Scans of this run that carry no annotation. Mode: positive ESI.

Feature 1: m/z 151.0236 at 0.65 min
66.0192  29
67.0214  4
68.0153  6
68.9811  100
69.9822  19
70.9800  7
82.0134  25
83.0131  4
84.0115  2
86.9927  29
87.9944  2
96.9879  9
100.0228  5
110.0100  33
111.0080  5
112.0031  5
119.0201  3
128.0184  24
129.0206  3
130.0095  2
130.0390  3
146.0340  3

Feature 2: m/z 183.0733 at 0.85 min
61.0335  5
65.0554  7
69.0322  100
70.0355  10
71.0115  5
71.0510  9
73.0282  16
79.0544  11
81.0309  9
81.0693  10
83.0487  24
85.0276  27
87.0445  9
91.0531  19
95.0461  12
99.0439  8
111.0470  12
119.0484  8
135.0556  5
139.0388  5
147.0421  5
147.0673  5

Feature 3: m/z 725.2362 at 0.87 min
81.0348  2
83.0477  2
97.0323  2
123.0436  10
137.0607  7
145.0507  3
147.0440  5
163.0583  8
165.0557  63
166.0636  6
167.0591  2
183.0653  100
184.0678  10
201.0794  6
267.0865  13
309.0958  5
325.1131  2
327.1097  3
345.1122  4
347.1130  4
365.1228  3
383.0902  2

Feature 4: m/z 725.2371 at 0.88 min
85.0388  3
91.0527  2
123.0433  10
137.0585  6
145.0568  2
147.0429  6
163.0605  7
165.0546  66
166.0601  5
183.0666  100
184.0679  18
185.0658  3
201.0743  9
267.0877  10
309.0940  5
325.1089  5
327.1111  4
329.1018  3
345.1194  4
347.1054  4
365.1720  3
429.1412  2

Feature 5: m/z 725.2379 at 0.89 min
119.0472  7
123.0453  12
137.0604  4
145.0486  3
147.0470  4
153.0537  3
163.0606  5
165.0550  72
166.0588  6
183.0655  100
183.1611  2
184.0688  10
185.0912  2
201.0799  7
201.1270  2
267.0914  10
309.0946  8
325.1109  3
327.1109  4
345.1219  7
347.1110  4
365.1288  2

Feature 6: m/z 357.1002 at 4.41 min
89.0416  2
110.9829  2
117.0338  2
119.0832  2
145.0299  20
146.0332  3
177.0541  100
178.0574  13
321.1069  2

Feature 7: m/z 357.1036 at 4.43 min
81.0361  2
85.0273  2
117.0386  3
145.0275  21
146.0289  3
149.0617  3
163.0504  2
177.0552  100
177.1577  2
178.0592  13
251.0549  3
321.0975  2

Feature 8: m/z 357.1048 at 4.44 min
81.0324  3
117.0266  3
127.0372  1
145.0285  20
146.0319  2
177.0549  100
178.0554  11
179.0897  2
195.0657  2
315.2988  1
321.0730  2

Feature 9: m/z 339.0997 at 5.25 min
81.0345  13
109.0320  6
136.1462  5
137.0664  5
145.0276  31
149.0586  6
177.0536  100
178.0587  17

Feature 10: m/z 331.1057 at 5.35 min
71.0119  3
79.0591  2
81.0348  2
81.0714  3
83.0534  2
91.0559  4
95.0471  3
97.0272  5
98.0319  2
103.0529  21
119.0513  3
123.0446  5
131.0490  100
132.0532  12
141.0490  2
153.0675  2
159.0782  2
165.0631  3
183.0702  3
218.1239  2
219.0985  3

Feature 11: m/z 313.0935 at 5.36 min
97.0277  6
103.0541  15
120.0546  3
131.0493  100
132.0526  11
151.0962  4
158.0716  3
161.0636  4
171.0715  4
185.0954  3
197.0891  3
213.1024  3
241.0865  4
260.0829  3

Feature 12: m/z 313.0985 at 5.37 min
69.0393  3
97.0301  9
103.0550  16
119.0502  4
131.0506  100
132.0516  6
133.0602  4
149.0709  3
161.0550  10
165.0571  6
169.1057  3
185.1111  5
213.0896  7
241.0894  4

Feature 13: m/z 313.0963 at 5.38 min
91.0562  4
97.0278  10
103.0526  17
104.0590  3
105.0673  6
119.0510  3
131.0501  100
132.0523  6
137.0547  3
161.0562  3
161.0880  4
165.0833  3
185.0962  5
213.0921  11
241.0847  5

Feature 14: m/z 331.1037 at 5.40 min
69.0313  2
71.0131  5
77.0371  2
81.0671  2
85.0314  2
91.0538  2
97.0272  3
103.0522  22
104.0593  2
121.0245  4
123.0585  2
131.0493  100
132.0509  15
137.0573  2
147.1214  2
165.0554  4
183.0540  3

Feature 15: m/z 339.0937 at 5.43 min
81.0324  6
131.0480  5
145.0334  16
146.0312  8
177.0547  100
178.0601  16
248.9984  5

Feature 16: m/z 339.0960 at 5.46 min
81.0312  13
109.0235  9
127.0402  5
145.0285  26
149.0586  5
177.0551  100
177.1188  6
178.0598  10

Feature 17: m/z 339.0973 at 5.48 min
69.0314  7
71.0715  3
81.0334  7
109.0337  4
117.0370  4
145.0258  27
149.0643  7
177.0571  100
178.0557  12

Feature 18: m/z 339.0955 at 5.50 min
69.0341  5
81.0310  5
85.0333  4
89.0387  5
97.0300  5
99.0429  5
117.0326  6
117.0606  4
127.0359  8
145.0310  27
149.0674  4
177.0540  100
178.0574  11
179.0836  4
231.0840  4
265.1197  3

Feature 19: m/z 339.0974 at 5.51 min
69.0326  4
81.0321  4
85.0313  4
97.0310  3
109.0259  4
117.0301  6
127.0385  5
145.0279  34
146.0307  4
177.0550  100
178.0547  11
277.0642  4

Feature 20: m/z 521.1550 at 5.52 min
145.0173  6
165.0577  5
177.0529  100
178.0574  20
178.1035  6
183.0659  8
339.0972  13
341.1018  5

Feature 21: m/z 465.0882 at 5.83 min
69.0314  4
85.0289  14
127.0344  6
139.0381  3
145.0447  4
303.0491  100
304.0529  17
305.0647  3

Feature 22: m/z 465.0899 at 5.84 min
85.0286  16
87.0485  2
97.0291  3
99.0417  4
121.0970  2
127.0398  6
142.0878  3
145.0470  4
147.0494  4
301.0313  3
303.0491  100
304.0528  14
305.0591  5
313.1119  3

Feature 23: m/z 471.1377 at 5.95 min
71.0490  27
72.0522  2
85.0280  44
86.0307  2
97.0256  2
103.0403  2
111.0439  1
127.0408  2
129.0556  21
130.0569  2
145.0347  2
147.0653  9
163.0394  100
163.1195  2
164.0423  10
165.0522  3
177.0556  3
181.0722  3
227.0696  1
309.0836  3
325.0924  12
326.0969  5

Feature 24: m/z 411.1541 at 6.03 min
77.0350  4
79.0534  5
80.0748  4
83.0485  15
85.0287  4
91.0532  4
93.0682  21
101.0552  4
103.0539  52
104.0566  7
121.0649  100
122.0682  15
128.0504  4
131.0473  20
132.0503  6
149.0597  30
231.1094  4

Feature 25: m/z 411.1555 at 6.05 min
83.0486  15
85.0288  7
91.0535  7
93.0695  17
97.0225  5
103.0548  44
121.0653  100
122.0648  16
131.0493  23
149.0601  44
152.0791  4
231.0996  5
321.0858  4

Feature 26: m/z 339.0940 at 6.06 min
81.0335  13
85.0324  9
109.0266  6
117.0353  11
145.0290  31
146.0330  7
149.0563  9
177.0551  100
178.0600  17
195.0675  5

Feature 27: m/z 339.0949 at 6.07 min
69.0337  5
81.0355  11
109.0289  10
117.0400  5
145.0289  51
177.0553  100
178.0586  17
179.0739  6

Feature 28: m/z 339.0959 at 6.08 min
69.0353  5
81.0325  17
99.0461  6
109.0284  7
145.0286  32
177.0548  100
178.0593  12
179.0606  6
321.1084  8
322.1413  4

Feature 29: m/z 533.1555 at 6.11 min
125.0232  13
177.0535  100
178.0590  16
195.0697  5
307.0954  4
311.0812  5
321.0918  13
325.1141  6
339.1044  10
353.1323  4

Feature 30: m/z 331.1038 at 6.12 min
79.0545  7
81.0685  10
91.0544  11
95.0473  4
103.0522  16
109.0655  14
119.0491  5
131.0503  100
132.0599  6
137.0545  9
149.0544  5
163.0400  6
164.0394  6
165.0569  4
188.1203  4

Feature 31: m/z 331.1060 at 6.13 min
69.0338  4
79.0627  3
81.0678  11
91.0530  7
103.0533  19
109.0222  3
109.0637  8
119.0476  9
131.0505  100
132.0533  9
137.0592  9
149.0599  3
162.0633  3
163.0400  13
199.0647  3

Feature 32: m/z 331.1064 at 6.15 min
69.0345  2
77.0442  3
79.0544  6
81.0681  10
91.0552  5
92.0589  3
93.0692  2
95.0499  4
103.0545  20
109.0636  12
119.0477  6
131.0497  100
132.0537  12
135.0475  3
137.0610  8
147.0398  3
149.0551  3
163.0411  14
164.0421  2
165.0562  3

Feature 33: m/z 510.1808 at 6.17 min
103.0524  10
109.0649  5
121.1035  5
123.0762  6
131.0485  100
145.0309  6
151.0714  12
158.0551  6
163.0371  14
165.0545  14
169.0851  4
177.0535  61
178.0562  8
183.0650  7
191.0561  5
265.1712  6
275.1172  5
313.1139  7
331.1223  13
339.1004  6

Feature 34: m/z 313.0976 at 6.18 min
69.0393  6
81.0682  5
97.0277  5
103.0528  20
109.0604  13
119.0493  8
131.0493  100
132.0524  10
161.0805  5
162.0655  8
168.1005  5
213.0839  6
214.0998  6

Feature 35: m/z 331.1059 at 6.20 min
79.0522  7
81.0682  9
91.0537  10
95.0496  2
95.0901  2
103.0543  18
109.0649  9
110.0758  1
119.0478  4
121.0574  1
131.0489  100
131.1027  2
132.0536  12
135.0538  1
137.0598  8
138.0602  1
149.0598  3
151.0801  2
151.1199  2
163.0383  10
163.0788  2
165.0602  2

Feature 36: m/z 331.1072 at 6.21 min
67.0556  2
69.0388  1
77.0392  2
79.0559  4
81.0686  9
91.0534  6
95.0474  2
103.0531  17
107.0443  1
109.0644  9
111.0425  2
119.0475  3
131.0495  100
132.0506  14
135.0475  1
137.0572  7
145.0272  3
147.0456  2
149.0640  2
151.0735  2
163.0368  10
165.0551  2

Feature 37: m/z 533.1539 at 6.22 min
127.0486  3
175.0427  4
177.0543  100
178.0559  19
179.0623  6
195.0635  4
209.0744  4
307.0890  8
321.0896  4
325.1077  3
325.1531  4
326.1051  4
339.1133  10
353.0966  5

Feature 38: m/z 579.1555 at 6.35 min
71.0465  3
85.0251  3
129.0552  5
147.0643  5
271.0583  100
272.0662  10
273.0550  2
433.1150  41
433.2621  3
433.3487  2
434.1086  8
435.1234  4

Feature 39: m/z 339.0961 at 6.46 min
69.0332  5
81.0322  14
85.0310  8
109.0298  6
137.0578  6
145.0293  35
177.0543  100
178.0509  8
191.0059  8

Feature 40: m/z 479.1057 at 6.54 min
69.0318  2
85.0269  12
91.0430  1
97.0295  2
105.0336  1
127.0399  3
145.0513  4
177.0564  1
249.0673  1
316.7818  1
317.0634  100
318.0696  20
319.0785  3
329.2521  1
375.9618  1

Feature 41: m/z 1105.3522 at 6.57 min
177.0548  66
178.0673  6
195.0721  4
321.0927  6
339.1046  100
339.2215  5
340.1126  10
357.1114  7
358.1182  3
359.1310  3
515.1414  4
517.1741  4
535.1760  23
536.1677  16
553.1954  53
554.1882  11
554.2791  5
555.1925  8
555.2880  4
713.2316  4
749.3969  3

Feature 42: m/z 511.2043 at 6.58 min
85.0276  4
123.1160  6
137.0942  10
145.0360  4
155.1010  7
163.0617  4
177.0536  100
178.0584  21
302.8373  3
314.2154  5
321.1119  4
339.1040  10
339.3146  4
340.0986  5
347.0790  20
348.0809  12

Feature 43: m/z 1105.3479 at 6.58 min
177.0541  92
178.0551  7
195.0604  6
197.0813  10
321.0974  6
339.1086  100
340.1086  13
357.1201  11
535.1827  24
535.2952  5
536.1785  15
553.1909  54
553.3760  5
554.1906  17
555.2000  4

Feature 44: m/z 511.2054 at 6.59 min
85.0274  6
93.0651  5
107.0880  4
119.0829  4
131.0504  5
132.0557  5
137.0946  6
145.0308  4
155.1032  3
177.0553  100
178.0586  15
195.0621  6
253.2350  4
283.1172  3
321.0998  5
331.1403  3
339.1062  18
347.0801  15
348.0779  16

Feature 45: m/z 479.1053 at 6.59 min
69.0356  1
81.0309  1
85.0286  11
97.0258  2
109.0300  1
127.0396  4
145.0486  3
317.0652  100
318.0675  18
319.0694  3

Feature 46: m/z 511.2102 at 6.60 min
85.0268  12
117.0300  4
119.0835  6
131.0524  5
137.0953  11
163.0341  10
177.0565  100
178.0597  10
179.0576  4
309.0880  5
321.0953  5
339.1050  13
340.1087  4
347.0764  18
348.0748  15
349.0817  5

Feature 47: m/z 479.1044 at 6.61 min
69.0333  1
81.0344  1
85.0287  11
87.0455  1
91.0383  2
97.0306  2
99.0429  1
109.0296  1
127.0392  2
145.0489  3
317.0655  100
318.0679  19
319.0664  3

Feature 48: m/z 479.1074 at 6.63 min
69.0323  1
85.0274  12
87.0448  1
91.0388  1
97.0268  4
99.0419  1
109.0253  1
127.0380  5
145.0515  4
317.0638  100
318.0667  18
319.0726  3

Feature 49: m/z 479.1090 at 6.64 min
85.0285  13
97.0289  2
99.0442  1
127.0401  3
145.0479  2
317.0655  100
318.0711  15
319.0652  3

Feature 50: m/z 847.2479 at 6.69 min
131.0484  28
147.0468  6
149.0704  6
163.0376  100
164.0412  19
165.0482  8
291.1205  7
295.0883  11
325.0749  5
327.0860  10
331.1179  9
337.0881  5
339.1018  7
345.0902  6
487.1454  9
505.1847  6
519.1467  12
649.1885  35
650.1843  14
667.2070  8

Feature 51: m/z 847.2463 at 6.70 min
131.0483  15
147.0465  8
163.0388  100
164.0417  8
165.0480  4
181.0526  4
295.0961  4
331.1033  4
339.1143  5
345.0866  5
363.0976  7
519.2891  3
649.1875  25
649.3427  9
650.1986  5
667.1987  9
667.2891  3

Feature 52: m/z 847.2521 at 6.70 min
131.0518  11
147.0630  5
163.0383  100
164.0399  4
165.0590  4
295.0965  4
305.1029  4
306.1047  4
327.0803  4
331.1318  4
363.1048  8
487.1540  7
519.1467  6
649.1971  28
649.3005  6
649.3742  4
650.1927  14
650.2722  6
651.1995  7
667.1988  7
668.2087  4
762.2183  4

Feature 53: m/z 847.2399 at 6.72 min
131.0532  11
147.0366  4
163.0378  100
164.0425  9
165.0459  3
309.1219  3
327.0959  7
331.1231  4
355.1393  3
363.0991  6
477.1408  3
487.1301  6
487.2155  4
519.1514  4
519.2100  3
519.3727  6
649.2050  21
650.1872  7
667.2053  5

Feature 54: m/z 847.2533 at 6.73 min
131.0461  20
131.0729  10
132.0721  4
149.0598  4
163.0387  100
164.0487  7
165.0520  6
181.0465  5
183.0667  4
241.0843  4
305.1024  12
345.0859  7
363.1065  9
364.1049  4
487.1716  7
519.1481  6
649.1942  21
650.1844  11
667.1967  8
667.2975  4
668.2112  4
668.2613  6

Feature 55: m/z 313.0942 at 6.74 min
79.0519  3
91.0547  11
103.0538  25
104.0571  4
109.0610  3
111.0370  2
119.0539  4
121.0993  2
131.0492  100
132.0502  10
137.0562  3
147.0425  2
147.0799  2
149.0614  2
161.0934  3
165.0583  3
175.1111  2
207.0928  3
215.1035  2
233.1134  3
251.1284  2

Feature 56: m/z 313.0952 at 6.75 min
77.0361  1
79.0519  1
81.0690  3
91.0553  3
103.0539  20
109.0676  2
119.0527  2
131.0488  100
132.0526  11
137.0606  1
149.0636  1
165.0578  4
233.1219  1
243.1018  1

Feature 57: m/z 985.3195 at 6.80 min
131.0502  42
132.0520  8
137.0660  6
150.0931  6
165.0541  28
183.0610  11
309.1004  7
313.1059  100
314.1047  16
331.1214  89
332.1180  21
457.1474  9
475.1537  5
493.1649  80
494.1786  21
494.2449  11
495.1712  6
985.3308  21

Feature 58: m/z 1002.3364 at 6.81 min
131.0509  15
183.0635  6
313.1063  44
314.1009  8
331.1182  100
332.1226  22
493.1822  10
494.1853  5
494.2494  5
510.2066  7

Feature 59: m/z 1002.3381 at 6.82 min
131.0487  8
165.0545  9
295.0909  4
313.1043  43
314.1098  10
331.1165  100
332.1157  19
333.1359  5
493.1634  11
494.1979  4

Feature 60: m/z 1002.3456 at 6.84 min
131.0483  18
165.0560  11
183.0704  6
313.1027  78
313.2184  5
314.1132  15
331.1146  100
332.1187  14
493.1722  27
494.1795  6
510.1834  7

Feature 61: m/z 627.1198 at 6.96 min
123.0765  5
131.0485  15
132.0496  5
133.0645  16
134.0703  6
147.0418  8
151.0759  10
163.0393  100
164.0376  12
169.1248  5
181.0417  6
223.2622  6
303.0517  33
307.0817  13
308.0758  5
325.1170  9
326.1020  5

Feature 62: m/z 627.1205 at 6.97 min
131.0482  21
133.0635  4
134.0761  5
151.0770  4
163.0399  100
164.0408  9
165.0445  4
181.0557  7
225.1244  3
303.0459  27
307.0775  6
308.0831  4
313.1268  3
325.0919  6
325.1216  8
326.0678  4
326.1269  6

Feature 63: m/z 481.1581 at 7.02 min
85.0249  10
97.0295  7
105.0339  100
106.0351  13
109.0284  16
123.0457  19
124.0725  5
127.0364  23
142.0934  5
145.0514  15
151.0753  12
177.0518  13
178.0649  8
179.0701  32
180.0711  6
197.0815  40
198.0863  5
215.1026  6
249.0750  48
250.0791  17
267.0818  51

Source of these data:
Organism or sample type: Eremophila arbuscula
Mass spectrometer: micrOTOF-Q II
Run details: phylogenetic clade: h; material: leaf extract; setting: eremean
Dataset: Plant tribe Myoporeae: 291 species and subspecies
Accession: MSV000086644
